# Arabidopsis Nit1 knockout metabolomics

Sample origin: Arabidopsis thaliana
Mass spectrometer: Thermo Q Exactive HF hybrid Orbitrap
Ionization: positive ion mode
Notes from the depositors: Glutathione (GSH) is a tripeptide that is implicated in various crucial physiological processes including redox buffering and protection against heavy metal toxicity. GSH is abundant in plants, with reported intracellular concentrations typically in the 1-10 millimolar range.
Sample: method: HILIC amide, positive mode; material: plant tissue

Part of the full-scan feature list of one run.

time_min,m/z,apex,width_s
4.40,503.3220,1.2e6,5
4.40,798.4923,8.7e5,5
4.40,543.3147,7.6e5,8
4.40,273.0947,7.2e5,5
4.40,89.0598,6.2e5,6
4.41,321.1448,8.9e5,6
4.41,111.0918,6.7e5,13
4.44,84.0445,1.3e6,12
4.45,214.1016,6.4e5,8
4.45,329.0727,5.5e5,8
4.45,130.1592,2.6e6,12
4.45,106.0500,7.5e5,10
4.46,399.1512,4.3e6,5
4.47,437.1070,6.5e5,4
4.48,104.1071,2.3e6,5
4.48,540.2447,4.6e6,4
4.48,291.2361,4.1e6,8
4.48,156.1133,1.8e6,25
4.48,219.1018,1.4e6,5
4.48,559.2885,1.0e6,10
4.48,92.0370,1.0e6,4
4.48,561.1741,8.8e5,4
4.48,257.1135,7.0e5,6
4.48,323.2585,7.0e5,6
4.48,153.0911,5.7e5,16
4.49,126.0551,8.5e5,2
4.51,122.0966,8.9e5,32
4.52,144.0657,3.1e6,3
4.52,126.0551,1.2e6,3
4.52,61.0399,1.2e6,7
4.52,74.0965,9.9e5,18
4.53,106.0500,7.0e5,6
4.55,104.1071,3.4e6,4
4.55,88.0758,3.9e6,3
4.55,163.1330,2.3e6,31
4.58,130.0502,4.3e6,4
4.59,130.1592,3.7e6,22
4.59,166.0726,1.1e6,6
4.59,317.0637,2.7e6,5
4.59,296.1344,2.2e6,5
4.59,674.4400,1.1e6,5
4.60,124.0871,8.0e5,6
4.61,150.0776,5.4e5,7
4.62,371.2181,1.6e6,5
4.62,61.0399,1.2e6,71
4.63,672.4242,8.9e5,6
4.63,267.1442,8.5e5,7
4.63,284.1707,7.3e5,7
4.63,650.4399,6.7e5,5
4.64,162.0551,1.2e6,10
4.64,124.0394,9.5e5,2
4.64,362.0641,6.9e5,6
4.65,305.1001,3.3e6,6
4.65,409.1738,1.0e6,5
4.65,393.2001,6.0e5,4
4.66,289.1261,2.5e6,4
4.66,167.0929,8.9e5,8
4.66,118.0864,5.8e5,51
4.67,210.0612,1.2e6,5
4.68,319.0794,2.5e6,4
4.68,341.0638,2.4e6,3
4.68,422.0884,2.2e6,4
4.68,148.0605,1.4e6,4
4.68,92.0370,1.1e6,4
4.68,379.0963,1.1e6,5
4.68,325.0898,1.1e6,3
4.68,226.0842,1.0e6,4
4.68,303.1055,9.5e5,4
4.68,106.0500,8.2e5,27
4.68,233.0594,7.2e5,5
4.68,210.1103,7.0e5,3
4.68,339.0846,6.0e5,3
4.69,275.0531,2.5e6,2
4.69,259.0792,1.5e6,2
4.69,561.1739,1.5e6,6
4.69,559.2886,1.5e6,4
4.69,543.3146,1.4e6,3
4.69,542.2357,1.2e6,3
4.69,219.1018,1.1e6,7
4.69,425.1212,1.1e6,3
4.69,298.1500,1.1e6,5
4.69,125.0428,1.1e6,2
4.69,254.1236,8.9e5,6
4.69,318.3006,8.6e5,2
4.69,526.2629,8.2e5,3
4.69,320.1343,7.9e5,8
4.69,409.1479,5.3e5,3
4.70,117.0791,2.2e6,4
4.70,295.0849,5.6e5,4
4.70,145.0795,2.5e6,2
4.70,115.5523,5.9e5,4
4.71,214.1020,6.4e5,7
4.72,114.0664,1.3e6,5
4.73,116.0791,1.3e6,4
4.73,155.0410,1.1e6,4
4.73,90.0551,7.2e5,19
4.73,132.0656,6.6e5,13
4.73,115.5533,6.5e5,2
4.73,540.2446,2.8e6,7
4.73,234.1600,1.3e6,3
4.73,118.6478,6.3e5,4
4.74,408.0518,4.1e6,4
4.74,392.0780,1.5e6,4
4.74,92.0370,1.2e6,3
4.74,104.1021,1.1e6,3
4.74,304.2062,1.1e6,5
4.74,486.1736,8.7e5,3
4.74,308.1319,6.7e5,4
4.74,101.0792,5.9e5,158
4.74,516.1844,5.9e5,2
4.74,103.1313,5.8e5,49
4.75,104.1018,1.2e6,5
4.75,674.4397,6.6e5,5
4.76,88.0758,4.1e6,16
4.77,528.1804,5.0e6,8
4.77,672.4240,1.2e6,2
4.77,130.0653,1.0e6,2
4.77,160.0758,9.4e5,3
4.77,650.4394,8.4e5,3
4.77,558.1913,5.8e5,3
4.77,451.2122,5.6e5,2
4.77,104.1029,2.6e6,2
4.77,224.0919,6.9e5,3
4.77,385.1355,6.7e5,4
4.78,104.1035,2.5e6,2
4.78,214.0776,9.2e5,3
4.78,137.0459,7.9e5,4
4.78,236.0742,7.6e5,2
4.78,77.0389,6.4e5,2
4.79,142.0864,2.7e6,10
4.79,416.4330,6.1e5,3
4.79,60.0811,5.9e5,7
4.79,103.0578,5.7e5,3
4.80,136.0619,3.2e6,5
4.80,267.0979,2.6e6,5
4.80,436.1229,1.3e6,7
4.80,103.8152,5.5e5,4
4.80,104.3996,5.4e5,4
4.80,138.1278,2.7e6,4
4.80,218.1034,2.0e6,4
4.80,418.1352,1.7e6,9
4.80,84.0445,1.4e6,30
4.80,400.1065,1.4e6,7
4.80,92.0370,1.2e6,2
4.80,67.0246,7.3e5,5
4.80,269.1014,7.1e5,5
4.80,95.0492,6.8e5,5
4.80,420.1490,6.7e5,6
4.81,417.1330,3.2e6,6
4.81,478.1239,2.0e6,3
4.81,343.2958,1.5e6,3
4.81,108.1321,1.5e6,8
4.81,300.1656,1.4e6,5
4.81,350.1449,7.5e5,6
4.81,704.4861,5.6e5,4
4.81,102.8213,5.5e5,6
4.81,105.4168,5.4e5,6
4.82,372.2020,4.5e6,4
4.82,342.2278,1.2e6,3
4.82,210.0763,7.1e5,4
4.82,762.4914,6.6e5,2
4.83,171.0653,6.4e5,6
4.83,118.0652,2.2e6,14
4.83,155.0703,2.1e6,5
4.83,86.0965,1.9e6,8
4.83,106.1113,1.1e6,7
4.83,379.0962,8.5e5,3
4.83,702.4710,5.9e5,3
4.83,526.2627,5.8e5,3
4.84,410.1580,9.9e5,4
4.84,100.1122,9.9e5,5
4.85,373.0899,1.4e6,5
4.86,404.1919,4.4e6,4
4.86,370.0959,2.2e6,9
4.86,425.1212,3.8e6,4
4.86,291.0293,3.0e6,8
4.86,146.0603,1.5e6,6
4.86,409.1472,8.9e5,4
4.86,439.0642,8.4e5,4
4.86,284.1706,7.5e5,6
4.86,208.0429,7.1e5,7
4.86,613.4831,5.5e5,3
4.87,267.1442,5.9e5,6
4.89,214.0799,7.7e5,5
4.89,214.1020,7.2e5,6
4.90,305.1000,1.5e6,4
4.90,354.1763,7.0e5,5
4.91,104.1092,2.7e6,2
4.91,289.1260,7.9e5,4
4.91,375.1058,7.1e5,4
4.91,571.2221,6.8e5,6
4.91,343.1178,6.0e5,4
4.92,373.1285,4.3e6,3
4.92,591.1479,2.0e6,4
4.92,481.1110,1.7e6,3
4.92,720.5544,1.6e6,11
4.92,355.1179,1.5e6,3
4.92,460.1816,9.1e5,4
4.92,676.4552,8.0e5,2
4.92,575.1739,7.1e5,4
4.92,219.0654,5.5e5,3
4.92,137.0598,5.4e5,4
4.93,392.0752,5.1e6,6
4.93,371.1452,2.4e6,9
4.93,118.0652,2.0e6,2
4.93,376.1004,1.6e6,4
4.93,343.2957,7.6e5,2
4.93,335.1105,5.7e5,6
4.93,319.1365,5.5e5,6
4.94,192.0656,1.6e6,9
4.94,389.1577,5.8e5,6
4.94,163.1330,2.5e6,94
4.94,130.0652,1.3e6,2
4.94,214.0802,7.8e5,4
4.94,674.4396,7.1e5,3
4.96,100.1122,9.5e5,3
4.96,64.3508,7.7e5,3
4.96,558.1907,6.9e5,2
4.96,617.1269,6.0e5,3
4.97,528.1803,5.3e6,3
4.97,470.1449,2.2e6,3
4.97,287.0551,1.2e6,5
4.97,111.0918,1.2e6,59
4.97,505.1821,1.2e6,4
4.97,526.1115,1.1e6,3
4.97,83.0605,1.0e6,21
4.97,140.0819,9.4e5,6
4.99,130.0652,4.9e6,3
4.99,176.1105,1.2e6,3
4.99,459.1631,1.0e6,4
4.99,259.1233,9.3e5,3
5.00,160.0758,3.2e6,3
5.00,177.0660,2.1e6,7
5.00,153.1275,1.6e6,5
5.00,289.1335,6.1e5,2
5.00,676.4550,5.5e5,2
5.00,103.8154,8.0e5,2
5.00,102.8212,6.3e5,2
5.00,420.1489,5.5e5,4
5.01,105.1041,1.7e6,5
5.01,436.1229,1.2e6,4
5.01,124.1121,9.8e5,5
5.01,104.3994,7.6e5,4
5.01,105.4165,6.1e5,3
5.01,77.0389,5.3e5,3
5.02,384.1512,4.6e6,4
5.02,138.1278,3.1e6,3
5.02,438.2338,2.5e6,9
5.02,218.1033,2.5e6,3
5.02,478.1238,2.4e6,3
5.02,314.1812,1.5e6,4
5.02,108.1321,1.3e6,4
5.02,170.1000,6.9e5,3
5.02,282.1550,5.7e5,4
5.02,674.4394,5.4e5,2
5.03,302.1237,1.4e6,5
5.03,570.2186,3.0e6,5
5.03,158.0812,2.0e6,2
5.03,214.1016,7.4e5,4
5.03,481.1350,6.4e5,5
5.04,88.0758,3.9e6,4
5.04,528.1803,3.4e6,3
5.04,129.1023,1.4e6,5
5.04,474.2338,5.6e5,6
5.05,355.1180,1.3e6,5
5.05,104.1116,1.3e6,4
5.05,233.1123,5.5e5,6
5.06,373.1285,4.2e6,5
5.06,591.1481,9.0e5,3
5.06,124.0871,1.1e6,53
5.07,393.1348,2.0e6,4
5.07,112.0758,2.0e6,2
5.07,399.2162,1.7e6,5
5.07,459.1631,1.1e6,5
5.07,377.1608,1.1e6,4
5.07,175.1153,7.9e5,5
5.07,600.2292,6.2e5,5
5.07,318.3007,6.0e5,3
5.08,343.1195,1.3e6,6
5.08,400.2368,9.9e5,5
5.08,443.1891,5.9e5,5
5.09,142.0976,4.3e6,5
5.09,125.0711,7.7e5,9
5.09,214.0802,7.5e5,6
5.09,214.1020,7.4e5,3
5.09,97.0762,6.8e5,55
5.12,516.1804,1.5e6,4
5.12,287.0552,1.1e6,4
5.12,449.1923,9.1e5,3
5.12,64.3508,6.6e5,4
5.12,364.1718,5.0e6,5
5.12,112.0758,3.6e6,4
5.12,116.0707,2.4e6,8
5.12,70.0653,2.1e6,5
5.12,140.0707,1.6e6,5
5.12,83.0605,1.3e6,30
5.12,378.1874,9.1e5,3
5.12,351.1767,5.3e5,4
5.13,176.1106,2.7e6,2
5.13,84.0445,1.4e6,16
5.15,160.0758,3.2e6,2
5.15,60.0447,5.3e5,48
5.15,124.1122,2.2e6,3
5.15,204.0877,1.7e6,2
5.15,270.1550,1.3e6,4
5.15,422.1073,8.6e5,3
5.15,253.1285,8.0e5,4
5.15,291.1819,6.2e5,3
5.16,118.0652,2.4e6,5
5.16,481.1349,1.5e6,3
5.16,464.1082,1.1e6,3
5.17,458.2391,1.2e6,3
5.17,117.0574,9.8e5,2
5.17,314.1813,9.2e5,4
5.17,178.0500,5.6e5,3
5.18,293.1169,1.9e6,4
5.18,542.2601,5.6e5,3
5.19,214.1015,6.7e5,15
5.20,211.0605,6.8e5,6
5.21,326.1237,7.8e5,5
5.21,527.3333,5.7e5,5
5.22,88.0759,3.8e6,3
5.22,214.0803,8.2e5,4
5.22,77.0390,5.5e5,5
5.22,457.2072,5.7e5,6
5.23,437.0785,1.1e6,9
5.23,341.1347,6.3e5,5
5.23,324.1081,5.5e5,5
5.24,162.0551,5.0e6,5
5.24,506.1663,2.5e6,4
5.24,343.0996,1.7e6,3
5.24,92.0370,1.1e6,6
5.24,291.0843,7.5e5,4
5.24,298.1864,6.9e5,4
5.25,520.3404,3.6e6,3
5.25,117.0574,1.2e6,5
5.25,275.1105,8.8e5,3
5.25,73.0649,1.5e6,5
5.25,97.0286,5.7e5,4
5.26,145.0498,1.1e6,4
5.26,85.0285,8.3e5,4
5.26,166.0726,6.2e5,4
5.27,479.0794,3.4e6,3
5.27,205.0433,3.3e6,3
5.27,117.0574,2.8e6,2
5.27,558.1910,2.3e6,3
5.27,153.1275,2.2e6,4
5.27,177.0483,1.9e6,3
5.27,513.1332,1.8e6,3
5.27,319.1447,1.6e6,3
5.27,505.1822,1.5e6,3
5.27,147.0554,1.1e6,2
5.27,381.1120,1.0e6,3
5.27,189.0482,9.1e5,4
5.27,368.2283,8.8e5,4
5.27,145.0525,7.8e5,2
5.27,99.7785,7.8e5,3
5.27,528.1806,5.3e5,4
5.28,518.3248,4.5e6,2
5.28,448.1818,3.2e6,5
5.28,162.0948,3.1e6,4
5.28,470.1451,2.3e6,3
5.28,458.2390,1.6e6,3
5.28,508.1541,7.4e5,3
5.28,219.0590,5.9e5,4
5.29,158.0813,3.0e6,35
5.29,269.1023,2.1e6,6
5.29,259.1234,9.0e5,3
5.30,520.3407,3.2e6,2
5.30,324.1479,3.2e6,3
5.30,421.1311,6.3e5,3
5.31,507.2723,1.8e6,2
5.31,489.2618,9.6e5,2
5.32,102.1279,4.1e6,9
5.32,84.1260,7.1e5,2
5.33,208.0827,3.0e6,3
5.33,370.1356,2.3e6,3
5.33,68.1296,1.3e6,4
5.33,66.1156,1.3e6,4
5.34,169.2572,5.1e6,3
5.34,254.0847,2.1e6,2
5.34,416.1378,2.0e6,2
5.34,132.0479,1.5e6,3
5.34,538.1649,1.2e6,2
5.35,88.0506,1.4e6,1
5.35,77.0389,5.6e5,15
5.36,520.3405,2.0e6,2
5.36,367.0794,1.6e6,4
5.36,485.1425,1.2e6,3
5.36,464.2133,8.3e5,5
5.36,74.0965,7.9e5,42
5.37,496.3404,2.4e6,3
5.38,118.0653,2.1e6,5
5.38,127.0728,9.3e5,4
5.39,88.0758,4.2e6,11
5.39,134.0813,2.0e6,1
5.39,507.2725,1.7e6,3
5.39,489.2619,8.3e5,2
5.39,160.0792,5.9e5,32
5.39,319.0794,2.9e6,4
